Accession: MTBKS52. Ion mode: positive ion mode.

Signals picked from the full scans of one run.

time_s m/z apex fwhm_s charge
953 101.011 1.4e1 8 -
954 690.663 3.0e1 4 -
954 691.484 1.6e1 4 -
954 575.510 3.1e1 4 -
954 539.534 3.1e1 10 -
954 556.580 2.6e1 6 -
954 706.682 2.2e1 6 -
955 711.452 7.4e1 5 -
955 599.402 4.7e1 4 -
955 646.622 4.5e1 4 -
955 706.704 2.8e1 5 -
955 520.477 2.8e1 4 -
955 547.483 2.3e1 5 -
955 570.578 2.0e1 4 -
955 667.669 1.8e1 5 -
955 101.505 1.6e1 4 -
955 621.605 3.6e1 5 -
955 186.983 2.7e1 5 -
956 578.557 7.3e1 19 -
956 608.610 6.8e1 9 -
956 562.538 4.8e1 3 -
956 616.561 4.7e1 8 -
956 581.573 4.1e1 8 -
956 666.682 3.7e1 4 -
956 686.653 3.1e1 7 -
956 637.639 2.9e1 7 -
956 422.314 1.8e1 4 -
956 651.402 1.7e1 3 -
956 509.494 1.7e1 5 -
956 245.877 1.5e1 3 -
956 602.563 4.9e1 7 -
956 536.509 4.9e1 10 -
956 652.660 4.0e1 4 -
956 574.524 3.8e1 5 -
956 496.476 3.7e1 3 -
956 686.640 3.6e1 6 -
956 380.212 3.4e1 4 -
956 512.512 3.3e1 3 -
956 672.619 3.3e1 7 -
956 575.526 3.0e1 4 -
956 339.343 3.0e1 6 -
956 407.336 2.6e1 7 -
956 506.469 2.2e1 4 -
956 102.128 2.1e1 8 -
957 622.616 6.7e1 26 -
957 553.541 3.8e1 13 -
957 614.571 3.2e1 4 -
957 626.651 2.5e1 5 -
957 594.580 6.4e1 7 -
957 540.542 5.4e1 19 -
957 526.516 4.5e1 8 -
957 663.652 3.1e1 6 -
957 569.573 2.4e1 8 -
957 487.364 2.2e1 6 -
957 528.544 2.1e1 6 -
957 573.508 1.6e1 3 -
958 141.983 4.8e1 7 -
958 703.681 2.0e1 5 -
958 105.955 1.6e1 4 -
958 730.689 1.5e1 6 -
958 144.984 6.6e1 8 -
958 813.510 6.6e1 6 -
958 630.583 4.3e1 5 -
958 814.500 3.8e1 5 -
958 380.320 1.4e1 4 -
959 568.569 6.5e1 11 -
959 620.592 5.8e1 4 -
959 591.549 4.5e1 11 -
959 624.635 4.2e1 5 -
959 607.582 4.0e1 14 -
959 113.017 3.3e1 9 -
959 313.254 3.0e1 5 -
959 182.192 2.8e1 4 -
959 663.452 1.8e1 5 -
959 112.086 1.8e1 4 -
959 608.600 6.9e1 6 1
959 552.546 6.5e1 9 -
959 550.525 5.1e1 4 -
959 523.355 4.1e1 3 -
959 548.509 4.1e1 4 -
959 508.486 2.9e1 5 -
959 687.656 2.0e1 6 -
959 521.467 1.8e1 5 -
960 636.633 5.9e1 13 -
960 604.582 5.6e1 6 -
960 633.607 3.3e1 6 -
960 586.514 2.9e1 7 -
960 617.573 2.8e1 4 -
960 668.595 2.5e1 5 -
960 507.272 2.4e1 5 -
960 385.289 1.9e1 6 -
960 708.492 1.5e1 4 -
960 638.640 5.6e1 4 -
960 636.620 5.5e1 5 -
960 384.342 2.9e1 5 -
960 337.278 2.2e1 6 -
960 545.475 1.6e1 3 -
960 452.402 1.6e1 4 -
961 568.576 5.2e1 6 -
961 579.554 5.2e1 4 -
961 593.573 4.8e1 21 -
961 650.641 4.6e1 8 -
961 182.188 3.3e1 6 -
961 539.525 2.6e1 3 -
961 706.705 2.6e1 7 -
961 438.366 1.5e1 5 -
961 554.549 6.0e1 7 -
961 522.495 3.8e1 4 -
962 633.412 5.9e1 4 -
962 618.412 5.5e1 4 -
962 588.545 4.7e1 15 -
962 644.616 4.3e1 5 -
962 534.496 3.2e1 12 -
962 563.527 3.2e1 2 -
962 520.472 2.4e1 9 -
962 250.176 6.1e1 5 -
962 649.405 3.6e1 2 -
962 413.267 2.7e1 4 -
962 556.564 2.6e1 16 -
962 145.951 2.4e1 4 -
962 103.959 2.4e1 5 -
963 662.648 4.6e1 6 -
963 602.555 4.6e1 13 -
963 548.499 3.9e1 7 -
963 549.516 2.9e1 5 -
963 181.123 2.9e1 4 -
963 498.492 2.4e1 4 -
963 511.485 1.8e1 3 -
963 101.007 1.4e1 8 -
964 145.957 2.4e1 15 -
964 182.960 2.3e1 5 -
964 703.687 2.0e1 4 -
964 228.195 5.0e1 6 -
964 520.480 3.1e1 6 -
964 439.274 3.0e1 4 -
964 712.652 2.2e1 5 -
964 517.437 1.7e1 4 -
964 497.476 1.4e1 4 -
965 622.608 5.9e1 5 -
965 310.810 5.1e1 3 -
965 222.146 4.8e1 4 -
965 630.571 4.5e1 6 -
965 644.593 4.4e1 7 -
965 605.569 4.2e1 10 -
965 275.275 4.2e1 4 -
965 611.623 2.5e1 5 -
965 708.506 2.0e1 7 -
965 500.504 1.7e1 4 -
965 608.610 6.7e1 4 -
965 632.610 4.4e1 3 -
965 200.165 3.9e1 4 -
965 630.593 3.8e1 6 -
965 661.639 3.4e1 5 -
965 507.265 1.7e1 10 -
965 466.423 1.7e1 6 -
966 901.543 2.2e1 3 -
966 384.348 2.2e1 6 -
966 639.649 2.0e1 4 -
966 184.985 6.1e1 9 -
966 610.616 5.7e1 19 -
966 616.563 4.5e1 8 -
966 690.670 3.3e1 4 -
966 649.623 3.1e1 4 -
966 689.665 2.5e1 8 -
966 615.389 1.6e1 3 -
967 662.638 4.5e1 8 -
967 140.998 2.8e1 16 -
967 438.373 1.9e1 4 -
967 424.346 1.8e1 6 -
967 394.350 1.5e1 5 -
967 604.571 7.0e1 6 -
967 577.546 3.8e1 9 -
967 141.986 3.3e1 6 -
967 615.566 2.7e1 5 -
967 556.571 2.0e1 4 -
968 554.554 5.4e1 4 -
968 621.597 4.8e1 14 -
968 647.615 3.7e1 6 -
968 112.084 1.6e1 4 -
968 484.491 1.3e1 4 -
968 524.520 3.8e1 4 -
968 551.531 3.4e1 8 -
968 927.240 2.9e1 6 -
968 584.594 2.7e1 4 -
968 684.611 2.3e1 4 -
968 391.293 2.1e1 4 -
968 707.696 1.8e1 4 -
968 763.506 1.8e1 4 -
968 142.993 1.4e1 4 -
969 592.573 7.2e1 43 -
969 649.635 3.3e1 5 -
969 595.597 3.3e1 8 -
969 702.680 3.0e1 3 -
969 512.516 2.7e1 6 -
969 700.662 2.1e1 8 -
969 567.558 4.5e1 6 -
969 628.580 3.5e1 4 -
969 623.459 1.6e1 3 -
970 508.463 3.6e1 5 -
970 514.530 2.7e1 5 -
